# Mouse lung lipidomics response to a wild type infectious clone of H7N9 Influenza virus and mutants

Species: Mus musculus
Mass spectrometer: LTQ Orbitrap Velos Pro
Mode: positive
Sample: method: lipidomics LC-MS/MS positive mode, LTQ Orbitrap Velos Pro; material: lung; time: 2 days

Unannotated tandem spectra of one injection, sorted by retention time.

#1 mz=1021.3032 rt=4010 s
413.3096 ... 24
548.6150 ... 35
617.2628 ... 20
631.6689 ... 27
641.8512 ... 100
689.6470 ... 32
724.9664 ... 24
757.6273 ... 20
811.7754 ... 36
860.6718 ... 24
874.7944 ... 56
880.1605 ... 29
919.7280 ... 39
944.5972 ... 21
958.0521 ... 22
963.9136 ... 53
1002.8071 ... 57
1003.9824 ... 91

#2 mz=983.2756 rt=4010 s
149.0447 ... 100
221.0841 ... 78
225.0424 ... 60
239.0944 ... 31
281.0509 ... 63
282.0523 ... 35
283.0479 ... 28
285.0089 ... 27
299.0616 ... 72
300.0616 ... 41
301.0584 ... 30
341.0179 ... 45
355.0693 ... 58
356.0695 ... 50
357.0675 ... 34
359.0276 ... 61
360.0284 ... 46
361.0252 ... 39

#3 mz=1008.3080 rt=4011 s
268.0927 ... 35
281.1177 ... 24
503.2883 ... 54
708.7784 ... 39
797.0040 ... 24
838.8159 ... 28
860.8182 ... 23
879.7869 ... 24
903.8951 ... 40
922.1173 ... 40
924.7411 ... 24
949.0105 ... 37
952.8025 ... 27
963.8939 ... 33
972.9249 ... 45
977.4968 ... 22
991.1462 ... 100
992.0488 ... 48

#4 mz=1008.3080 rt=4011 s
281.1168 ... 42
340.9346 ... 17
369.1382 ... 23
429.1915 ... 22
503.1938 ... 38
609.4106 ... 23
619.7017 ... 17
647.4664 ... 17
840.0994 ... 23
857.8367 ... 17
932.2400 ... 24
947.9888 ... 40
949.8962 ... 30
963.4382 ... 24
973.4070 ... 18
990.0112 ... 100
990.9406 ... 65
998.8197 ... 34

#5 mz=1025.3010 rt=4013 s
281.9492 ... 28
341.0345 ... 24
370.9897 ... 29
416.1627 ... 23
450.0971 ... 47
605.6445 ... 23
683.6105 ... 17
718.7035 ... 21
744.6979 ... 29
837.8313 ... 98
838.7527 ... 34
863.6350 ... 23
899.8813 ... 22
968.9037 ... 20
980.3140 ... 21
995.6973 ... 56
1007.1638 ... 29
1008.0477 ... 100

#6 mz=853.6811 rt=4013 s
184.1946 ... 6
312.2628 ... 2
573.5848 ... 2
597.5663 ... 5
598.5031 ... 3
600.0859 ... 3
668.7683 ... 2
670.8335 ... 6
711.9558 ... 6
712.7448 ... 100
730.7627 ... 4
794.6700 ... 73
795.6012 ... 7
810.6875 ... 18
817.7745 ... 3
821.8181 ... 2
835.8099 ... 18
836.7358 ... 8

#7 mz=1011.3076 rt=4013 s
255.0924 ... 19
341.1255 ... 15
429.0887 ... 41
431.3182 ... 34
504.1689 ... 37
506.2921 ... 36
605.8855 ... 18
681.6431 ... 16
854.9669 ... 29
894.0956 ... 15
923.1160 ... 46
926.8882 ... 16
937.1016 ... 30
950.7202 ... 19
965.0277 ... 18
978.8158 ... 23
993.0525 ... 100
994.1228 ... 81

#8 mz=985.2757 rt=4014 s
149.0447 ... 100
151.0413 ... 33
221.0841 ... 46
222.0843 ... 27
223.0806 ... 29
225.0429 ... 48
281.0511 ... 37
282.0515 ... 27
283.0484 ... 35
285.0092 ... 25
287.0060 ... 23
299.0618 ... 45
300.0622 ... 32
301.0589 ... 40
343.0158 ... 25
360.0291 ... 30
361.0264 ... 32
362.0261 ... 23

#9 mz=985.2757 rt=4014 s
281.0752 ... 54
282.0804 ... 43
283.0564 ... 65
284.0387 ... 29
343.0551 ... 33
356.0893 ... 31
357.1119 ... 44
358.0767 ... 29
429.1492 ... 36
430.1472 ... 53
431.1396 ... 100
432.1320 ... 76
433.1302 ... 34
504.1867 ... 35
505.1581 ... 61
506.1886 ... 75
507.1938 ... 41
968.2614 ... 33

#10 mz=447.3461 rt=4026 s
85.1032 ... 18
99.0935 ... 16
141.0834 ... 74
148.9758 ... 4
287.7356 ... 3
289.0763 ... 100
307.1735 ... 30
431.1775 ... 6

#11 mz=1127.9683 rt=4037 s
355.0979 ... 23
429.0868 ... 18
513.5322 ... 15
923.8135 ... 20
1011.6945 ... 18
1022.9165 ... 16
1024.1746 ... 25
1040.1017 ... 17
1051.5560 ... 23
1054.0480 ... 18
1064.8672 ... 31
1068.1251 ... 61
1069.0115 ... 17
1070.0085 ... 15
1092.0314 ... 17
1109.0682 ... 30
1110.0995 ... 100
1111.1593 ... 44

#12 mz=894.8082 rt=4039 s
577.5344 ... 36
578.5329 ... 23
579.5377 ... 25
593.6002 ... 14
594.5751 ... 11
595.5296 ... 17
596.5154 ... 13
597.5165 ... 23
598.5139 ... 14
599.5522 ... 19
613.5146 ... 13
619.5492 ... 8
620.5969 ... 27
621.5466 ... 40
639.5266 ... 24
859.6827 ... 11
877.0126 ... 14
877.7844 ... 100

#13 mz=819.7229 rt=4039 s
125.0001 ... 4
184.0730 ... 100
185.0767 ... 24
186.0771 ... 17
187.0797 ... 2
563.4072 ... 4
792.4966 ... 2

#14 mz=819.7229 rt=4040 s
184.0265 ... 76
185.0298 ... 18
186.0291 ... 12
519.5641 ... 9
520.5870 ... 24
521.4905 ... 31
522.5151 ... 19
546.5597 ... 16
547.4775 ... 32
548.5638 ... 22
574.5829 ... 17
575.5564 ... 31
576.5684 ... 25
601.5356 ... 13
784.7627 ... 11
800.9204 ... 20
801.7604 ... 60
802.7477 ... 100

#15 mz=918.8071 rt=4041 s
572.5745 ... 17
573.5344 ... 23
575.5157 ... 58
577.5472 ... 25
589.6008 ... 20
591.5707 ... 54
593.5707 ... 17
599.5533 ... 15
603.5821 ... 56
605.5811 ... 10
617.5714 ... 100
618.6431 ... 10
619.5392 ... 69
855.9041 ... 40
873.7734 ... 63
883.8514 ... 11
900.8015 ... 17
901.7927 ... 64

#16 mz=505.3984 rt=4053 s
281.0273 ... 49
281.9644 ... 33
282.9361 ... 71
283.9724 ... 9
343.0317 ... 17
401.1423 ... 8
415.2072 ... 8
416.1476 ... 11
417.0611 ... 37
442.4588 ... 8
445.3630 ... 7
447.2058 ... 21
460.3009 ... 41
486.7616 ... 16
487.4043 ... 100
488.4192 ... 19
489.1782 ... 13
497.1539 ... 8

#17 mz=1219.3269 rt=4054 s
311.1558 ... 59
313.2620 ... 22
355.0873 ... 56
371.2218 ... 38
372.1358 ... 23
386.1736 ... 22
459.3766 ... 20
461.2120 ... 28
608.3603 ... 23
613.4723 ... 24
775.0585 ... 32
1001.5299 ... 24
1132.3593 ... 20
1160.1570 ... 51
1161.0194 ... 30
1188.3047 ... 67
1202.1770 ... 100
1203.0134 ... 30

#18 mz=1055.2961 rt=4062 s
149.0446 ... 81
221.0841 ... 99
222.0836 ... 22
225.0425 ... 69
239.0944 ... 36
281.0509 ... 74
285.0093 ... 36
299.0616 ... 75
300.0621 ... 21
341.0176 ... 38
344.9731 ... 17
355.0694 ... 100
356.0697 ... 42
357.0667 ... 30
359.0286 ... 52
360.0273 ... 21
361.0270 ... 19
415.0356 ... 24

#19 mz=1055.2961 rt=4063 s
149.0447 ... 77
221.0839 ... 84
222.0844 ... 22
225.0425 ... 60
239.0946 ... 36
281.0510 ... 56
282.0507 ... 22
285.0094 ... 34
299.0614 ... 72
300.0609 ... 25
341.0173 ... 47
342.0175 ... 20
355.0692 ... 100
356.0702 ... 46
359.0278 ... 59
360.0289 ... 22
415.0361 ... 24
416.0359 ... 19

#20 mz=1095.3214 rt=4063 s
379.2201 ... 24
389.9650 ... 28
391.2703 ... 15
601.4243 ... 14
626.1650 ... 16
708.6056 ... 19
766.7137 ... 20
812.8027 ... 20
914.6367 ... 14
930.7809 ... 19
978.9938 ... 17
996.0942 ... 26
1018.8302 ... 30
1039.1266 ... 15
1060.0880 ... 24
1066.7543 ... 23
1078.1799 ... 86
1079.0421 ... 100

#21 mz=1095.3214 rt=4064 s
303.2035 ... 19
657.7478 ... 25
838.7448 ... 19
864.9479 ... 17
967.8300 ... 27
980.0509 ... 17
1007.9032 ... 18
1022.0603 ... 18
1031.8967 ... 21
1035.4009 ... 19
1036.1934 ... 56
1041.9922 ... 18
1058.0762 ... 20
1059.1183 ... 24
1063.0616 ... 24
1076.9960 ... 52
1078.0034 ... 100
1079.2817 ... 20

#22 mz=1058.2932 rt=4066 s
149.0448 ... 100
221.0838 ... 83
222.0844 ... 36
223.0797 ... 30
225.0427 ... 67
239.0947 ... 45
281.0510 ... 54
285.0087 ... 30
299.0616 ... 63
300.0624 ... 35
301.0596 ... 34
343.0149 ... 35
355.0688 ... 62
356.0705 ... 52
357.0669 ... 63
359.0286 ... 39
360.0282 ... 31
361.0258 ... 35

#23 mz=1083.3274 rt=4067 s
355.0208 ... 25
357.1728 ... 9
501.5164 ... 9
504.1472 ... 23
610.7362 ... 10
808.8579 ... 10
837.7965 ... 20
838.9739 ... 17
919.0166 ... 17
941.9279 ... 14
979.9917 ... 13
997.6678 ... 12
1005.7457 ... 12
1023.4398 ... 13
1026.1356 ... 11
1038.1788 ... 13
1065.1013 ... 100
1066.0808 ... 66

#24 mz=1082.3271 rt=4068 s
283.0282 ... 27
309.2025 ... 21
355.1425 ... 100
366.8456 ... 16
429.1308 ... 94
503.3656 ... 39
625.6781 ... 21
672.3638 ... 19
913.0594 ... 25
992.2032 ... 13
1021.1495 ... 20
1022.1049 ... 39
1037.2206 ... 16
1046.1212 ... 26
1049.5400 ... 20
1052.9718 ... 13
1064.1532 ... 61
1064.9209 ... 33

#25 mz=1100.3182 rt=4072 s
428.1615 ... 30
447.1274 ... 14
518.0364 ... 26
581.5884 ... 23
593.0095 ... 29
695.6509 ... 40
747.7717 ... 29
800.0155 ... 15
872.2500 ... 18
894.0981 ... 17
895.1382 ... 19
909.6831 ... 15
966.2255 ... 15
976.4045 ... 20
982.0718 ... 17
1005.0015 ... 15
1040.1307 ... 20
1082.0520 ... 100

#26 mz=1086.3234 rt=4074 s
283.0809 ... 14
325.3489 ... 29
327.1503 ... 29
446.9989 ... 13
784.5574 ... 31
799.6725 ... 14
803.3414 ... 16
823.7769 ... 16
907.8904 ... 13
923.7516 ... 19
928.0841 ... 13
965.7043 ... 14
1025.0250 ... 19
1040.3461 ... 24
1041.1082 ... 31
1055.0322 ... 15
1068.4847 ... 100
1069.1870 ... 17

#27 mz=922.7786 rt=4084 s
574.5782 ... 19
575.5889 ... 36
576.5240 ... 22
577.6158 ... 38
578.5933 ... 15
579.5728 ... 22
595.5741 ... 21
605.7009 ... 18
620.5907 ... 14
621.7407 ... 17
639.5671 ... 10
640.6155 ... 12
669.5791 ... 14
837.7308 ... 100
859.8829 ... 14
877.9208 ... 21
904.9025 ... 24
905.8561 ... 59

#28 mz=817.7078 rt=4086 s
184.0010 ... 100
184.9934 ... 15
186.0191 ... 5
495.4767 ... 17
496.4636 ... 27
543.5068 ... 6
544.4661 ... 9
549.5528 ... 13
550.5599 ... 21
575.5518 ... 5
576.6519 ... 12
578.6303 ... 5
600.5171 ... 4
604.5876 ... 5
782.8077 ... 4
798.8010 ... 7
799.7761 ... 25
800.7448 ... 39

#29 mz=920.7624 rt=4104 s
313.3013 ... 2
573.5582 ... 19
574.5482 ... 8
575.5578 ... 9
577.5736 ... 3
597.5837 ... 3
599.5815 ... 9
601.5796 ... 4
619.6639 ... 2
621.5721 ... 4
623.5923 ... 22
625.5636 ... 9
647.5771 ... 3
649.5790 ... 15
885.8151 ... 7
903.8000 ... 100
904.5773 ... 3

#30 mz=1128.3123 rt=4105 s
149.0447 ... 68
167.0551 ... 13
207.0316 ... 6
221.0839 ... 84
225.0425 ... 59
239.0944 ... 38
266.9986 ... 9
281.0508 ... 57
285.0093 ... 39
299.0614 ... 69
341.0175 ... 49
344.9757 ... 14
355.0694 ... 100
359.0280 ... 74
400.9843 ... 15
415.0364 ... 24
418.9942 ... 9
429.0880 ... 21

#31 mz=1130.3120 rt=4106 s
149.0447 ... 100
221.0840 ... 100
225.0427 ... 72
239.0945 ... 51
281.0510 ... 68
285.0091 ... 45
299.0616 ... 66
300.0626 ... 27
341.0178 ... 47
342.0181 ... 19
355.0694 ... 95
356.0707 ... 38
357.0674 ... 26
359.0277 ... 68
360.0292 ... 28
361.0252 ... 26
415.0365 ... 23
429.0871 ... 22

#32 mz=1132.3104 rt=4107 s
149.0446 ... 100
167.0555 ... 25
221.0838 ... 79
222.0847 ... 24
223.0802 ... 25
225.0423 ... 71
239.0943 ... 37
281.0508 ... 40
283.0472 ... 28
285.0090 ... 53
299.0608 ... 53
300.0607 ... 28
301.0579 ... 28
341.0177 ... 25
355.0686 ... 23
359.0270 ... 40
360.0270 ... 26
361.0259 ... 30

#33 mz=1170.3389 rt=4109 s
549.6968 ... 68
566.4086 ... 37
568.6816 ... 43
715.8013 ... 50
739.7128 ... 61
800.8613 ... 37
823.8069 ... 49
853.9696 ... 83
927.7361 ... 37
950.1823 ... 56
988.0531 ... 39
996.9832 ... 85
1109.2692 ... 100
1114.1808 ... 93
1127.2362 ... 58
1136.2500 ... 36
1153.1292 ... 71
1154.2977 ... 43

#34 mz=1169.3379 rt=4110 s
465.2765 ... 16
726.6966 ... 21
844.0494 ... 21
938.7874 ... 15
1021.3660 ... 14
1026.0199 ... 15
1052.3523 ... 17
1084.8311 ... 19
1088.1648 ... 22
1107.1636 ... 17
1109.2983 ... 26
1123.2230 ... 16
1124.1611 ... 20
1133.3291 ... 72
1138.4348 ... 31
1151.2286 ... 100
1152.1760 ... 21
1153.1292 ... 25

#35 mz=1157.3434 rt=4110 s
280.9990 ... 41
355.1898 ... 45
430.1496 ... 42
431.2728 ... 73
592.0862 ... 81
599.5421 ... 33
906.8712 ... 28
907.8929 ... 25
1001.0441 ... 25
1004.8691 ... 27
1065.8113 ... 40
1098.1666 ... 43
1099.1582 ... 32
1113.1841 ... 62
1123.2195 ... 37
1128.2950 ... 27
1140.2264 ... 100
1141.2635 ... 50

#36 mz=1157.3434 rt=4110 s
294.2504 ... 14
322.0940 ... 18
355.0894 ... 16
429.1516 ... 17
430.1566 ... 46
878.3875 ... 15
901.7206 ... 16
952.0510 ... 15
1058.2056 ... 14
1076.0757 ... 24
1077.0555 ... 17
1084.0044 ... 21
1094.5468 ... 14
1097.0507 ... 20
1104.1199 ... 16
1121.8254 ... 69
1139.1229 ... 100
1140.2439 ... 22

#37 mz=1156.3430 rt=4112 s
355.1120 ... 31
429.1860 ... 79
867.9860 ... 16
871.2654 ... 21
889.9586 ... 27
950.1193 ... 20
968.2819 ... 24
1010.0974 ... 17
1059.5010 ... 21
1091.1853 ... 28
1093.1831 ... 31
1095.5944 ... 18
1099.4719 ... 32
1111.4819 ... 22
1115.0710 ... 22
1121.2003 ... 100
1138.3368 ... 77
1139.3013 ... 47

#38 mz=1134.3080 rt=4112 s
281.1554 ... 22
283.0317 ... 39
341.0079 ... 25
343.0169 ... 33
344.0208 ... 22
355.1220 ... 56
356.0639 ... 49
357.0810 ... 100
358.0598 ... 43
359.0542 ... 33
429.1279 ... 41
430.1406 ... 53
431.0941 ... 100
432.1206 ... 69
433.1254 ... 55
505.2142 ... 26
507.1808 ... 21
1117.2756 ... 28

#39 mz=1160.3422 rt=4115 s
356.2165 ... 48
358.1326 ... 49
429.1328 ... 80
503.1517 ... 47
548.3658 ... 54
603.7220 ... 62
697.3536 ... 46
711.7323 ... 79
778.0988 ... 49
866.8812 ... 50
891.8815 ... 51
933.2227 ... 79
956.0863 ... 59
1019.0833 ... 52
1102.2501 ... 100
1107.2318 ... 67
1124.9703 ... 46
1143.9043 ... 52

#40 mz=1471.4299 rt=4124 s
871.8339 ... 4
873.6593 ... 17
1126.6975 ... 10
1290.0378 ... 4
1423.3792 ... 100
1424.9307 ... 7
1454.4373 ... 17

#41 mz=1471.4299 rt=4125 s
355.2113 ... 2
523.4977 ... 9
869.5470 ... 6
870.5714 ... 2
897.6484 ... 5
898.5961 ... 5
1124.0719 ... 7
1126.1573 ... 10
1169.7506 ... 6
1200.4951 ... 3
1412.5837 ... 5
1422.5770 ... 100
1437.3805 ... 2
1441.7932 ... 4
1449.4357 ... 10
1471.4122 ... 14

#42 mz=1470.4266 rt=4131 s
311.1449 ... 15
713.9641 ... 8
835.7046 ... 10
872.6265 ... 10
895.8940 ... 12
897.6433 ... 8
1004.1310 ... 9
1125.4685 ... 8
1132.0676 ... 17
1142.3978 ... 16
1190.0751 ... 16
1199.7697 ... 9
1398.7587 ... 9
1410.0726 ... 21
1421.4094 ... 100
1422.0914 ... 12
1434.4641 ... 21
1436.4034 ... 11

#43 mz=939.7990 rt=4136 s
549.5413 ... 7
576.6287 ... 6
609.6318 ... 10
623.5842 ... 17
640.5393 ... 6
641.5411 ... 12
657.5573 ... 21
659.6611 ... 24
683.4274 ... 12
878.0529 ... 6
879.8444 ... 39
880.7358 ... 8
881.9899 ... 8
894.0807 ... 10
897.8711 ... 9
921.2546 ... 9
921.9418 ... 100
922.8163 ... 18

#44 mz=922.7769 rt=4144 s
313.3467 ... 2
575.6222 ... 12
576.5980 ... 29
577.6025 ... 25
597.6021 ... 2
599.5870 ... 10
600.5813 ... 3
601.6049 ... 6
623.5925 ... 5
624.6510 ... 3
625.6067 ... 19
627.6333 ... 3
648.5804 ... 4
649.6113 ... 5
651.6875 ... 3
887.8408 ... 5
905.8280 ... 100
906.8766 ... 3

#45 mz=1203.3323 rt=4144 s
149.0446 ... 100
167.0551 ... 20
221.0838 ... 74
222.0843 ... 13
225.0426 ... 73
239.0943 ... 31
281.0509 ... 57
282.0510 ... 16
285.0092 ... 55
286.0095 ... 13
299.0613 ... 62
300.0618 ... 19
341.0176 ... 34
344.9755 ... 23
355.0693 ... 26
359.0280 ... 54
360.0289 ... 23
400.9835 ... 14

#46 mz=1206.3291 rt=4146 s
281.0285 ... 59
282.0272 ... 24
283.0549 ... 48
340.9665 ... 48
343.0086 ... 28
355.0289 ... 61
356.0969 ... 38
357.0237 ... 53
429.0375 ... 81
430.0539 ... 54
431.0440 ... 100
432.1019 ... 32
503.1354 ... 28
504.2121 ... 30
505.1317 ... 46
506.0934 ... 22
1173.1157 ... 28
1189.3503 ... 35

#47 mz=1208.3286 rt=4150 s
281.0618 ... 31
343.0024 ... 34
355.1081 ... 43
356.0571 ... 34
357.0675 ... 69
358.1550 ... 30
359.0680 ... 41
429.0966 ... 43
430.1355 ... 43
431.0588 ... 100
432.1384 ... 63
433.1592 ... 43
504.1682 ... 30
505.2186 ... 59
506.2154 ... 45
507.1492 ... 38
1175.0201 ... 47
1191.3110 ... 52

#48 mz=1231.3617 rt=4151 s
430.2303 ... 49
504.2272 ... 42
524.4078 ... 100
587.6731 ... 30
662.1783 ... 48
727.3929 ... 94
753.1675 ... 87
922.7017 ... 83
946.6100 ... 44
956.1100 ... 36
963.1851 ... 48
964.9480 ... 66
1038.4377 ... 67
1098.3066 ... 47
1132.7047 ... 70
1162.3003 ... 19
1168.1665 ... 56

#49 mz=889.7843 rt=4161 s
573.6183 ... 10
574.6299 ... 17
575.6705 ... 17
576.5525 ... 13
589.6300 ... 29
590.5975 ... 39
591.5658 ... 8
592.5331 ... 20
601.6204 ... 14
609.5184 ... 11
616.7253 ... 8
617.5935 ... 13
618.6255 ... 36
621.5565 ... 6
826.8195 ... 7
854.9500 ... 32
871.8507 ... 13
872.8223 ... 100

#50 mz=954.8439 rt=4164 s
575.5304 ... 1
601.5769 ... 2
602.6775 ... 2
622.5394 ... 2
623.6040 ... 5
624.5869 ... 9
648.6248 ... 2
671.5598 ... 5
672.5576 ... 17
673.6115 ... 6
674.6453 ... 13
700.6014 ... 1
895.8986 ... 1
919.8511 ... 1
936.1108 ... 2
937.1067 ... 5
937.9062 ... 3
954.8392 ... 100

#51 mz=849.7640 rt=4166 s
548.5657 ... 16
549.5979 ... 30
550.5563 ... 44
551.5580 ... 44
552.5692 ... 36
573.7118 ... 4
574.5717 ... 27
575.5337 ... 53
576.5694 ... 70
577.5723 ... 51
578.5732 ... 47
579.5978 ... 4
580.6749 ... 4
602.5963 ... 14
603.6659 ... 26
604.5953 ... 27
814.8878 ... 12
832.7771 ... 100

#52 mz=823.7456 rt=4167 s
522.5851 ... 9
523.4626 ... 23
524.4790 ... 55
525.4921 ... 70
526.5923 ... 54
547.5905 ... 11
548.5213 ... 50
549.5103 ... 100
550.5134 ... 93
551.6000 ... 23
552.4836 ... 23
575.6369 ... 7
576.5317 ... 40
577.5763 ... 80
578.6260 ... 87
579.5656 ... 6
580.5911 ... 5
806.8287 ... 29

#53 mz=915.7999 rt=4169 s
573.5488 ... 4
600.5721 ... 4
601.6646 ... 10
602.6884 ... 8
604.7021 ... 8
615.6675 ... 13
616.6031 ... 17
617.6139 ... 10
618.5471 ... 15
659.6061 ... 4
855.9004 ... 9
857.0035 ... 7
870.7740 ... 4
880.8221 ... 17
896.8884 ... 6
897.9072 ... 22
898.8235 ... 100
899.7307 ... 4

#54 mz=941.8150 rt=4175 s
569.4206 ... 13
576.5332 ... 25
601.6543 ... 62
602.6411 ... 46
619.4790 ... 14
637.5591 ... 16
658.5327 ... 13
661.6457 ... 18
675.7899 ... 17
770.8794 ... 13
789.9249 ... 15
811.7972 ... 16
829.7906 ... 16
881.9023 ... 34
882.9956 ... 16
906.3638 ... 19
923.8691 ... 100
924.8627 ... 77

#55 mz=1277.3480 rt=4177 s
267.0758 ... 11
281.1144 ... 39
282.1386 ... 19
283.1559 ... 13
325.0399 ... 14
340.9540 ... 45
342.9959 ... 11
355.0493 ... 100
356.0742 ... 42
357.1131 ... 24
429.0718 ... 84
430.1152 ... 42
431.1653 ... 21
503.2005 ... 39
504.2311 ... 22
505.1433 ... 24
1245.1996 ... 17
1261.2783 ... 13

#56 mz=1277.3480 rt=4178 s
267.0417 ... 10
281.0105 ... 44
282.0586 ... 9
325.0345 ... 13
327.0249 ... 7
341.1016 ... 43
342.0302 ... 17
355.0780 ... 87
356.1098 ... 36
369.0737 ... 6
429.1796 ... 100
430.1103 ... 51
503.1119 ... 46
504.2122 ... 33
577.2589 ... 7
578.2214 ... 8
1243.7866 ... 8
1244.5059 ... 14

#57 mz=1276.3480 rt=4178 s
265.0605 ... 3
267.0000 ... 7
281.1123 ... 36
295.1909 ... 5
325.0768 ... 14
327.0768 ... 6
341.0421 ... 30
355.0859 ... 100
355.7151 ... 6
415.1801 ... 11
429.1188 ... 96
430.2878 ... 3
503.1536 ... 62
577.2440 ... 11
1021.2223 ... 7
1242.6896 ... 7
1243.3934 ... 8
1259.3528 ... 11

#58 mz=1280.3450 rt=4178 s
281.0201 ... 46
281.9990 ... 20
283.0532 ... 23
326.9608 ... 24
341.0272 ... 37
342.0054 ... 30
342.9437 ... 32
355.0029 ... 100
356.0852 ... 65
357.0383 ... 74
358.0690 ... 32
429.1169 ... 80
430.0933 ... 85
431.0830 ... 65
433.1319 ... 24
503.0905 ... 51
504.1629 ... 36
505.1026 ... 51

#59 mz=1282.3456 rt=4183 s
281.0627 ... 46
282.0334 ... 44
283.0944 ... 34
341.1280 ... 40
342.0014 ... 41
343.0234 ... 62
355.1129 ... 100
356.0855 ... 82
357.0787 ... 99
358.0332 ... 82
429.1296 ... 40
430.1355 ... 84
431.1026 ... 84
432.0942 ... 53
433.2043 ... 37
504.1833 ... 56
505.1039 ... 94
507.1840 ... 49

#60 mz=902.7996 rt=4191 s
573.5566 ... 13
574.5459 ... 8
600.5239 ... 5
601.5636 ... 16
602.6083 ... 24
603.5741 ... 27
604.5891 ... 21
605.5803 ... 21
606.5942 ... 6
621.5474 ... 14
623.5713 ... 17
625.5376 ... 5
645.5731 ... 25
646.5460 ... 19
647.5493 ... 6
867.8303 ... 7
884.8971 ... 11
885.8611 ... 100

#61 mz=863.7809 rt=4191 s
507.6074 ... 16
525.5197 ... 55
543.5250 ... 36
562.5626 ... 20
563.5784 ... 45
564.5562 ... 47
565.5732 ... 46
566.5716 ... 31
576.5151 ... 23
577.5825 ... 38
578.5864 ... 30
588.5561 ... 21
589.5900 ... 41
590.5824 ... 38
603.5902 ... 30
604.5681 ... 23
845.8441 ... 19
846.8077 ... 100

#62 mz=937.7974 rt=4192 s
589.6843 ... 3
590.6090 ... 5
592.7356 ... 3
603.6414 ... 13
604.6292 ... 29
615.6080 ... 6
616.6406 ... 8
635.6742 ... 3
636.6704 ... 5
637.6963 ... 7
638.6591 ... 17
639.6357 ... 4
640.6906 ... 6
650.6555 ... 3
902.9039 ... 6
919.9305 ... 7
920.8748 ... 100
921.8424 ... 3

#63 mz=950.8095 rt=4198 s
601.5509 ... 18
603.5859 ... 14
604.6219 ... 21
605.5858 ... 19
627.5919 ... 3
628.5714 ... 3
629.5708 ... 5
649.6309 ... 2
650.5713 ... 3
651.5745 ... 32
653.5923 ... 14
915.8325 ... 5
933.8138 ... 100
934.7828 ... 2

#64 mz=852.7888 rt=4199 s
550.5133 ... 32
551.5291 ... 68
552.5464 ... 89
553.5000 ... 40
571.4921 ... 34
576.4999 ... 28
577.5148 ... 50
578.5504 ... 87
579.5392 ... 100
580.5188 ... 60
581.5579 ... 50
597.5057 ... 25
599.5353 ... 26
605.7438 ... 12
606.5770 ... 19
607.6378 ... 15
625.6532 ... 11
835.7825 ... 46

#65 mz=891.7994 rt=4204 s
549.5641 ... 18
575.5999 ... 35
576.6036 ... 30
578.5579 ... 22
591.5609 ... 55
592.5403 ... 80
603.6964 ... 18
604.7384 ... 25
609.5338 ... 44
611.5903 ... 36
618.6376 ... 25
619.6860 ... 17
620.5879 ... 63
621.7080 ... 21
623.6125 ... 36
856.9071 ... 44
873.7797 ... 25
874.8538 ... 100

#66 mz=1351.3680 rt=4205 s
281.0550 ... 28
282.0700 ... 10
324.9902 ... 18
327.0175 ... 12
341.0253 ... 42
342.0269 ... 18
343.1073 ... 10
355.0724 ... 96
356.1155 ... 41
357.1130 ... 28
415.0806 ... 10
429.1101 ... 100
430.1089 ... 55
431.1539 ... 42
503.1323 ... 37
504.2126 ... 25
505.1466 ... 16
1319.3190 ... 16

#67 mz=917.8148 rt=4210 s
576.6871 ... 31
577.7091 ... 26
590.5455 ... 20
600.5579 ... 15
601.5762 ... 44
602.5962 ... 28
603.7301 ... 31
604.7852 ... 23
617.5338 ... 53
618.5400 ... 100
619.5691 ... 21
620.6356 ... 30
661.5541 ... 14
857.8267 ... 35
872.8820 ... 29
882.7694 ... 50
899.9701 ... 55
900.9131 ... 95

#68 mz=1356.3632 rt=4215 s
329.1432 ... 17
355.9780 ... 100
358.0425 ... 60
431.0244 ... 42
506.2368 ... 60
579.2711 ... 33
1072.8126 ... 25
1198.3641 ... 17
1284.5833 ... 18
1338.6334 ... 64

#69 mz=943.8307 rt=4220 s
345.2676 ... 30
575.7034 ... 28
576.8280 ... 24
578.5736 ... 23
601.5433 ... 57
602.4559 ... 36
615.6470 ... 30
616.6039 ... 47
661.7247 ... 20
673.3822 ... 18
686.5778 ... 23
687.6360 ... 28
884.9614 ... 35
898.8678 ... 26
908.7493 ... 31
925.8547 ... 100
926.9772 ... 29
935.0327 ... 27

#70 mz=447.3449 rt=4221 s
85.1158 ... 18
99.0839 ... 14
141.0651 ... 67
148.9904 ... 5
289.0708 ... 100
307.1523 ... 32
429.4645 ... 4
431.1723 ... 6

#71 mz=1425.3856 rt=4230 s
325.1223 ... 15
325.8670 ... 8
327.0678 ... 6
341.0146 ... 9
355.0694 ... 43
356.0254 ... 9
414.9845 ... 6
429.1047 ... 100
429.9989 ... 12
443.1598 ... 3
503.1920 ... 30
504.1115 ... 5
726.1796 ... 4
1235.4922 ... 6
1302.3271 ... 10
1390.3560 ... 3
1391.4482 ... 10

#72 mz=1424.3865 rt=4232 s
325.0822 ... 40
327.2422 ... 7
341.1280 ... 59
355.1959 ... 100
355.8302 ... 16
415.8476 ... 13
429.0458 ... 86
429.7764 ... 5
430.4458 ... 3
503.0939 ... 59
503.9083 ... 14
946.6949 ... 9
1301.4731 ... 13
1388.7234 ... 10
1390.6462 ... 9
1394.5322 ... 11
1406.4042 ... 18
1424.3927 ... 21

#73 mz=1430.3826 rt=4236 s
326.8723 ... 34
329.9207 ... 64
341.0056 ... 62
342.9200 ... 50
343.9881 ... 38
346.9857 ... 18
355.1716 ... 16
357.1636 ... 100
419.1593 ... 77
429.0051 ... 35
430.1936 ... 36
431.2593 ... 26
503.2436 ... 33
505.1819 ... 39
795.7712 ... 27
1134.4224 ... 28
1396.5054 ... 14
1412.2550 ... 26

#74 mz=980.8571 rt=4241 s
602.5666 ... 5
603.7030 ... 5
604.6434 ... 4
605.6537 ... 4
630.6335 ... 3
631.6744 ... 3
634.7018 ... 3
652.6449 ... 3
653.6614 ... 5
655.7390 ... 3
679.6588 ... 4
680.6545 ... 15
681.7473 ... 19
682.7239 ... 5
683.6475 ... 9
945.8116 ... 6
963.0603 ... 10
963.9464 ... 100
